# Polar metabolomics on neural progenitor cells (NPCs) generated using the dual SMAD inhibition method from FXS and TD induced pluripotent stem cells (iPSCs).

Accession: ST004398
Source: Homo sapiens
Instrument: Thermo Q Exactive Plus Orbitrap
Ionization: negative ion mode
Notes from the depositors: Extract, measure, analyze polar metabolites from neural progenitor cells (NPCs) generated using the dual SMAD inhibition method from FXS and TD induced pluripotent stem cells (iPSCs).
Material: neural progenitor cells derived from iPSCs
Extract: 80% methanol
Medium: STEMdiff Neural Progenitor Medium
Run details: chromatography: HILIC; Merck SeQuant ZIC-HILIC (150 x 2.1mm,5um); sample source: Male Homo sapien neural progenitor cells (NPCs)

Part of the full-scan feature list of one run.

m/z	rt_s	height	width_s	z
119.034	552	1.7e5	16	-
372.971	552	3.9e5	13	1
390.982	553	3.3e5	13	1
243.027	553	2.6e5	10	-
152.979	553	2.4e5	7	-
450.948	553	1.4e5	13	1
111.007	555	1.2e6	17	-
85.028	555	7.0e5	23	-
83.012	555	3.6e5	20	-
71.012	555	3.2e5	43	-
230.068	555	2.8e5	4	-
143.035	555	2.6e5	26	-
383.047	555	2.2e5	17	-
197.082	555	2.2e5	21	-
192.077	555	2.1e5	33	-
178.072	555	1.8e5	16	-
149.082	555	1.7e5	20	-
119.043	555	1.7e5	17	-
134.054	555	1.6e5	30	-
106.048	555	1.6e5	26	-
180.040	555	1.6e5	26	-
203.067	555	1.5e5	14	-
285.111	555	1.5e5	7	-
215.057	555	1.5e5	13	-
238.073	555	1.5e5	7	-
214.109	555	1.4e5	11	-
171.040	555	1.4e5	14	-
92.013	555	1.4e5	9	-
253.121	555	1.3e5	5	-
194.056	555	1.3e5	14	-
235.073	555	1.3e5	4	-
176.065	555	1.3e5	11	-
167.045	555	1.2e5	9	-
99.007	556	8.6e5	20	-
170.046	556	2.5e5	16	-
323.078	556	2.3e5	7	-
367.052	556	1.9e5	24	1
153.066	556	1.4e5	23	-
186.066	556	1.4e5	13	-
354.021	556	1.5e5	6	-
138.066	557	7.7e5	34	-
217.989	557	4.5e5	7	-
174.077	557	4.1e5	34	-
229.083	557	3.9e5	10	1
161.993	557	2.7e5	9	-
124.047	557	2.3e5	52	-
257.116	557	2.1e5	7	-
135.038	557	2.0e5	26	-
106.036	557	1.9e5	7	-
260.089	557	1.8e5	6	-
197.057	557	1.8e5	23	-
233.078	557	1.8e5	10	-
249.089	557	1.7e5	3	-
125.071	557	1.5e5	6	-
222.078	557	1.5e5	7	-
139.014	557	1.5e5	31	-
216.052	557	1.3e5	9	-
167.056	557	1.2e5	34	-
129.029	557	1.2e5	9	-
303.013	558	1.2e6	4	-
444.032	558	5.2e5	5	-
340.998	558	4.7e5	5	-
466.014	558	2.2e5	6	-
464.006	558	1.2e5	4	-
585.039	558	1.2e5	4	-
275.125	559	2.5e5	6	1
140.004	559	2.0e5	9	-
295.966	559	1.5e5	6	-
164.071	559	1.3e5	6	-
391.033	559	7.0e5	6	1
347.040	559	2.2e5	10	1
390.036	559	1.8e5	6	-
259.970	560	7.4e5	6	-
167.996	560	6.1e5	10	-
409.043	560	5.9e5	4	1
400.989	560	5.4e5	4	-
297.955	560	5.1e5	4	-
420.964	560	2.1e5	4	-
108.032	560	1.9e5	27	-
143.070	560	1.8e5	43	-
76.987	560	1.5e5	10	-
379.008	560	1.4e5	5	-
408.047	560	1.4e5	14	-
421.039	560	1.3e5	6	-
279.945	560	1.3e5	6	-
357.947	561	4.4e5	6	-
427.053	561	3.8e5	6	-
467.091	561	3.3e5	10	1
407.027	561	2.8e5	5	-
377.922	561	2.6e5	4	-
498.954	561	1.3e5	4	-
618.004	561	1.3e5	4	-
229.011	562	8.4e5	9	1
425.038	562	2.5e5	4	-
141.008	562	1.6e5	6	-
261.028	562	5.1e5	8	1
288.997	562	4.9e5	7	-
307.007	562	3.6e5	7	-
296.982	562	1.9e5	5	-
476.985	562	1.3e5	7	-
